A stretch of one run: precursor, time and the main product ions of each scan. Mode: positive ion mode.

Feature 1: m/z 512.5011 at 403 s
strong (>30%): 256.2508 283.2517 512.5004
medium (5-30%): 123.0180 184.8697 209.0614 228.2196 257.2500 274.2641 284.2572 311.2874 510.3358
weak (<5%): 510.2637

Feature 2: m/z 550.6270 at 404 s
strong (>30%): 550.6267
medium (5-30%): 95.0596
weak (<5%): 298.3340 319.1357 413.2608

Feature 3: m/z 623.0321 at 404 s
strong (>30%): 477.9858 540.0036 558.0161 623.0317
medium (5-30%): 289.9307 331.9453 351.9517 353.9476 393.9637 413.9710 415.9668 455.9832 457.9775 475.9912 478.9855 541.0062
weak (<5%): 269.9255 287.9368 329.9483 333.9406 349.9555 395.9592

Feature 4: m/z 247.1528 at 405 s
strong (>30%): 124.0637
medium (5-30%): 107.0365 120.0571 148.0657 165.0954
weak (<5%): 125.0675

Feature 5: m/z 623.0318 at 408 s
strong (>30%): 477.9857 540.0039 558.0139 623.0316
medium (5-30%): 289.9324 331.9451 351.9527 353.9486 393.9636 413.9702 415.9656 455.9825 457.9790 475.9902 541.0064
weak (<5%): 125.9685 269.9261 287.9350 290.9160 291.9286 333.9402 373.9573

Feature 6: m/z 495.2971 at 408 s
strong (>30%): 495.2953
medium (5-30%): 184.8713 441.2103
weak (<5%): 493.2233

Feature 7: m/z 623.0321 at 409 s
strong (>30%): 477.9849 540.0037 558.0146 623.0312
medium (5-30%): 125.9687 289.9322 290.9151 331.9446 351.9525 393.9636 413.9709 415.9666 455.9829 457.9811 475.9886 541.0060
weak (<5%): 269.9242 287.9367 373.9574 391.9659 395.9592 478.9799

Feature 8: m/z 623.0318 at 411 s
strong (>30%): 477.9860 540.0037 558.0150 623.0316
medium (5-30%): 289.9320 331.9445 351.9517 393.9647 413.9713 415.9663 455.9831 457.9791 475.9899 541.0061
weak (<5%): 269.9238 290.9154 333.9411 353.9463 478.9848

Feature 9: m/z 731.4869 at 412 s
strong (>30%): 194.9859
medium (5-30%): 537.4850 538.4903 731.4871
weak (<5%): 687.4417

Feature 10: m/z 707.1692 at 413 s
strong (>30%): 707.1697
medium (5-30%): 357.0645 537.4875 538.4883 551.3318 607.3869
weak (<5%): 109.0766 184.8735 223.0492 239.2250 299.0550 299.2439 359.0251 361.0206 423.1766 495.2609 565.5159 566.5228 608.3931 663.4468 705.4020 705.4985

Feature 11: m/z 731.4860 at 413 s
strong (>30%): 194.9856
medium (5-30%): 537.4898 538.4870 687.4418 731.4879
weak (<5%): 195.9883 559.4712

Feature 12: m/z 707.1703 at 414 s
strong (>30%): 707.1710
medium (5-30%): 537.4855 565.5162
weak (<5%): 137.1122 149.0248 184.8693 197.0586 198.9551 223.0486 284.9980 299.0517 301.0489 313.2647 355.0603 357.0533 361.0184 495.2670 551.3284 552.3322 607.3924 608.4051 663.4617

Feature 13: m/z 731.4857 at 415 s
strong (>30%): 194.9858
medium (5-30%): 537.4904 538.4941 687.4404 731.4824

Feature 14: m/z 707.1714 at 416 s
strong (>30%): 707.1705
medium (5-30%): 537.4865
weak (<5%): 137.1105 284.8087 284.9973 286.9971 299.0526 311.2828 355.0607 356.0631 357.0652 359.0203 360.0215 423.1924 495.2602 538.4906 551.3276 552.3325 565.5181 607.3892 705.3886 705.4885

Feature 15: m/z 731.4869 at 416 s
strong (>30%): 194.9855
medium (5-30%): 537.4874 559.4694 687.4512 731.4901
weak (<5%): 538.4890

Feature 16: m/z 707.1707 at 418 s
strong (>30%): 537.4850 707.1684
medium (5-30%): 184.8727 185.8667 194.9862 284.8021 356.0644 423.1856 437.1895 439.1946 495.2646 496.2620 538.4873 551.3268 565.5155 607.3883 608.4011 609.3894 663.4587 704.4615 705.3751 705.5103

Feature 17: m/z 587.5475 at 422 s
strong (>30%): 587.5479
medium (5-30%): 184.8709 519.2594 520.2589 558.0144 585.4313
weak (<5%): 137.0749 172.9618 255.2215 295.1375 585.3201 585.4745 586.0393

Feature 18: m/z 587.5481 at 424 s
strong (>30%): 587.5482
medium (5-30%): 519.2556 585.4365
weak (<5%): 123.0165 139.0527 176.0469 199.1501 295.1442 520.2609 558.0114 585.4779

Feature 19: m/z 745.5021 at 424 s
strong (>30%): 194.9855
medium (5-30%): 551.5015 552.5048 573.4792 745.5017
weak (<5%): 553.5084 685.4392

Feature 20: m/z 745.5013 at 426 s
strong (>30%): 194.9861
medium (5-30%): 551.5018 745.5021
weak (<5%): 552.5068 573.4881

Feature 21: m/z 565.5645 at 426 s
strong (>30%): 282.2676 310.3012
medium (5-30%): 184.8717 281.2811 283.2716 284.2843 299.2941 309.3156 311.3000 312.3128 327.3245 328.3291 563.3937
weak (<5%): 298.3361

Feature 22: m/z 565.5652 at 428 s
strong (>30%): 282.2668 310.3003 311.3020
medium (5-30%): 281.2825 283.2710 284.2788 299.2962 309.3191 312.3091 327.3282 563.3798
weak (<5%): 158.9443 267.2563 563.4308

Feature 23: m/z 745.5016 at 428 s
strong (>30%): 194.9855
medium (5-30%): 551.5049 552.5047 685.4300 745.5051
weak (<5%): 686.4496

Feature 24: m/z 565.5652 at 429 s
strong (>30%): 282.2673 310.3004
medium (5-30%): 281.2834 283.2699 284.2780 299.2946 300.2989 309.3192 311.3033 327.3279 328.3326 563.3760
weak (<5%): 184.8706

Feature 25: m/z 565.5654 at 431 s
strong (>30%): 282.2678 310.2998
medium (5-30%): 281.2829 283.2693 299.2950 300.3005 309.3157 311.3036 312.3169 327.3265 565.5601
weak (<5%): 328.3346

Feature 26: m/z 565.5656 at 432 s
strong (>30%): 282.2676 310.2997
medium (5-30%): 281.2799 283.2699 299.2956 309.3164 311.3034 312.3138 327.3275 565.5656
weak (<5%): 300.2959 328.3266

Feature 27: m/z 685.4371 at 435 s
strong (>30%): 685.4374
weak (<5%): 311.2830

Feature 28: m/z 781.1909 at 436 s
strong (>30%): 781.1912
medium (5-30%): 116.1198
weak (<5%): 105.0437 118.0983 124.0667 198.9590 207.0181 223.0495 226.9322 299.0557 300.0549 355.0656 356.0610 357.0573 359.0235 361.0156 371.0919 372.0948 535.2043 607.3905 777.5792 778.5876

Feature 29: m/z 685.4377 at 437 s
strong (>30%): 685.4373

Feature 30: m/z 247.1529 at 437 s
strong (>30%): 124.0634
medium (5-30%): 107.0348 148.0657 165.0929
weak (<5%): 83.0315 125.0673

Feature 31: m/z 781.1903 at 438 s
strong (>30%): 781.1900
medium (5-30%): 116.1198 122.0724 355.0625
weak (<5%): 105.0485 118.0977 172.9587 184.8717 223.0458 226.9329 284.7976 299.0484 300.0518 301.0498 356.0579 357.0586 361.0174 371.0892 551.3386 778.5684 779.6245

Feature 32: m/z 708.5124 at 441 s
strong (>30%): 495.2632 551.3290 552.3333 607.3890 608.3947 663.4521
medium (5-30%): 158.9462 226.9356 311.2829 437.1921 439.2004 496.2721 497.2600 537.4963 553.3237 565.5148 609.3956 664.4543 665.4675 705.3781 705.5110 706.5280

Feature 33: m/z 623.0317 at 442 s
strong (>30%): 477.9848 540.0041 558.0148 623.0325
medium (5-30%): 287.9365 289.9301 291.9269 331.9436 351.9534 393.9642 413.9704 415.9663 455.9833 457.9780 475.9894 541.0047
weak (<5%): 125.9668 274.9229 353.9478 373.9562 395.9625 478.9770

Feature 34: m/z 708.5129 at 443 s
strong (>30%): 495.2638 551.3253 552.3293 607.3911 608.3987 663.4567
medium (5-30%): 123.0191 172.9622 184.9632 299.0732 311.1369 387.1897 439.1987 496.2673 538.4905 664.4565 705.3652

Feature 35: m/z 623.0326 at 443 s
strong (>30%): 477.9852 540.0042 623.0312
medium (5-30%): 289.9317 331.9432 351.9522 353.9473 373.9577 393.9637 413.9726 415.9660 455.9838 457.9794 475.9893 541.0049 558.0147
weak (<5%): 125.9679 287.9359 309.9412 478.9830

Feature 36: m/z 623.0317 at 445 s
strong (>30%): 477.9843 540.0040 558.0135 623.0305
medium (5-30%): 125.9681 269.9211 287.9367 289.9307 290.9138 291.9262 331.9443 351.9526 353.9457 393.9651 413.9694 415.9677 455.9817 457.9757 475.9888 541.0032
weak (<5%): 349.9579 373.9543

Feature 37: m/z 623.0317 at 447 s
strong (>30%): 477.9863 540.0035 558.0153 623.0316
medium (5-30%): 289.9287 291.9296 329.9495 331.9436 351.9526 373.9560 393.9645 395.9624 411.9742 413.9708 415.9664 455.9823 457.9767 475.9911 541.0072
weak (<5%): 125.9674 204.9583 290.9171

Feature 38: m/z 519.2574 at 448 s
strong (>30%): 519.2576
medium (5-30%): 516.4507 517.3698
weak (<5%): 107.9410 184.8705 226.9347 249.0934 517.2621 517.4513

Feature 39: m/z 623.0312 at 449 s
strong (>30%): 477.9853 540.0038 623.0327
medium (5-30%): 125.9670 287.9361 289.9310 291.9275 331.9438 351.9536 393.9649 395.9576 413.9705 415.9655 455.9819 457.9797 475.9891 541.0084 558.0153
weak (<5%): 352.9361 353.9444

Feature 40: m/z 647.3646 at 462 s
strong (>30%): 647.3636
medium (5-30%): 645.5002
weak (<5%): 90.9522 104.9662 132.9645 158.9449 226.9368 255.1073 291.1038 347.1675 585.5209 645.3597 645.4188 645.5635

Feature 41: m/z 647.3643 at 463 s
strong (>30%): 647.3649
weak (<5%): 158.9445 162.9755 172.9646 200.9350 226.9342 253.0952 339.1329 347.1665 349.2331 361.1420 441.2901 519.2537 644.5227 645.3399 645.4051 645.4396 645.5461

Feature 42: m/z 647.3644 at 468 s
strong (>30%): 647.3652
medium (5-30%): 608.4211
weak (<5%): 147.0955 158.9435 172.9586 175.0129 184.8664 216.9062 226.9362 240.9551 251.1143 289.1237 343.2072 347.1766 385.2199 437.2028 441.2858 519.2542 609.4250 644.5421 645.4969 645.5549

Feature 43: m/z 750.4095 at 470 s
strong (>30%): 709.3815 710.3865 711.3808
medium (5-30%): 88.0847 198.9564 685.4429 712.3862
weak (<5%): 226.9339 240.9517

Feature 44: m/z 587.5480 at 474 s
strong (>30%): 519.2574 587.5486
medium (5-30%): 520.2605 585.4462
weak (<5%): 90.9507 176.9951 216.9077 257.0655 474.3119 530.3718 584.4385 585.3082 585.5511

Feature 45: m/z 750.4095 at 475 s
strong (>30%): 709.3833 710.3859 711.3806
medium (5-30%): 88.0842 712.3835
weak (<5%): 685.4370

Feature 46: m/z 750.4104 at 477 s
strong (>30%): 709.3817 710.3864 711.3822
medium (5-30%): 88.0854 685.4345 712.3857
weak (<5%): 198.9562

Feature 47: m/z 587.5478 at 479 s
strong (>30%): 519.2599 587.5466
medium (5-30%): 520.2588 585.4445
weak (<5%): 90.9492 158.9436 172.9561 184.9593 193.0633 255.2248 315.1805 521.2626 585.5247

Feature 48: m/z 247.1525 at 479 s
strong (>30%): 124.0632
medium (5-30%): 107.0346 125.0662 148.0658 165.0941

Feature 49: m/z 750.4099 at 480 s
strong (>30%): 709.3828 710.3861 711.3823
medium (5-30%): 88.0862 712.3860
weak (<5%): 713.3817

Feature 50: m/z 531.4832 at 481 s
strong (>30%): 531.4843
medium (5-30%): 90.9488 158.9453 226.9369 529.4413
weak (<5%): 132.9661 160.9978 191.0114 205.0704 369.1401 529.2720 529.3206

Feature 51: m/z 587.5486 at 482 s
strong (>30%): 519.2589 587.5480
medium (5-30%): 158.9446 520.2577 585.4481
weak (<5%): 90.9509 123.0187 132.9642 184.8715 200.9343 214.9526 237.0982 281.1214 386.1773 518.9737 521.2639

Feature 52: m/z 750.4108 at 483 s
strong (>30%): 709.3819 710.3842 711.3802
medium (5-30%): 88.0853 712.3826
weak (<5%): 685.4344

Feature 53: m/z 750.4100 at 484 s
strong (>30%): 709.3829 710.3851 711.3819
medium (5-30%): 88.0842 685.4379 712.3827
weak (<5%): 713.3887

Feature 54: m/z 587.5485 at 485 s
strong (>30%): 519.2571 587.5469
medium (5-30%): 158.9415 520.2654 585.4484
weak (<5%): 90.9505 132.9630 134.9847 181.0633 206.9464 275.1173 315.1829 497.2714 521.2625 529.4435 585.5355

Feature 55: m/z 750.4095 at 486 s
strong (>30%): 709.3824 710.3826 711.3837
medium (5-30%): 88.0855 226.9373 240.9520 685.4350 712.3849
weak (<5%): 172.9596

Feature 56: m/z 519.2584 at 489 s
strong (>30%): 519.2574
medium (5-30%): 517.3693
weak (<5%): 64.9479 104.9667 158.9421 298.3404 315.1778 516.3681 517.2749

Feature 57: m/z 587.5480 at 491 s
strong (>30%): 519.2552 585.4484 587.5486
medium (5-30%): 520.2614 585.5232
weak (<5%): 90.9498 158.9442 193.0669 200.9407 226.9413 437.1851 497.2826 521.2695

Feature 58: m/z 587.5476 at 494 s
strong (>30%): 519.2572 587.5474
medium (5-30%): 158.9446 520.2628 584.3015 585.4453
weak (<5%): 90.9510 132.9653 217.0662 315.1764 521.2680 584.5156 585.2474 585.3394

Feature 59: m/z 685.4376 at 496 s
strong (>30%): 685.4375

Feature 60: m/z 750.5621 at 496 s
strong (>30%): 88.0850 685.4366 686.4434
medium (5-30%): 89.0902 158.9430 172.9617 226.9382 687.4465 709.3782 710.3871 711.3839
weak (<5%): 198.9603 200.9347 240.9519

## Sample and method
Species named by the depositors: Skin microbe isolates
Acquired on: impact HD
Study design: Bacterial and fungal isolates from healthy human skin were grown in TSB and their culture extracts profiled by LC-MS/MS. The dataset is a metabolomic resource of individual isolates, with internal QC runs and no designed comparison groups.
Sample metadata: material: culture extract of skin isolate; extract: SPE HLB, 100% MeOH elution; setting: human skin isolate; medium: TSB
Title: Human Skin Microbiome Isolates
Tags: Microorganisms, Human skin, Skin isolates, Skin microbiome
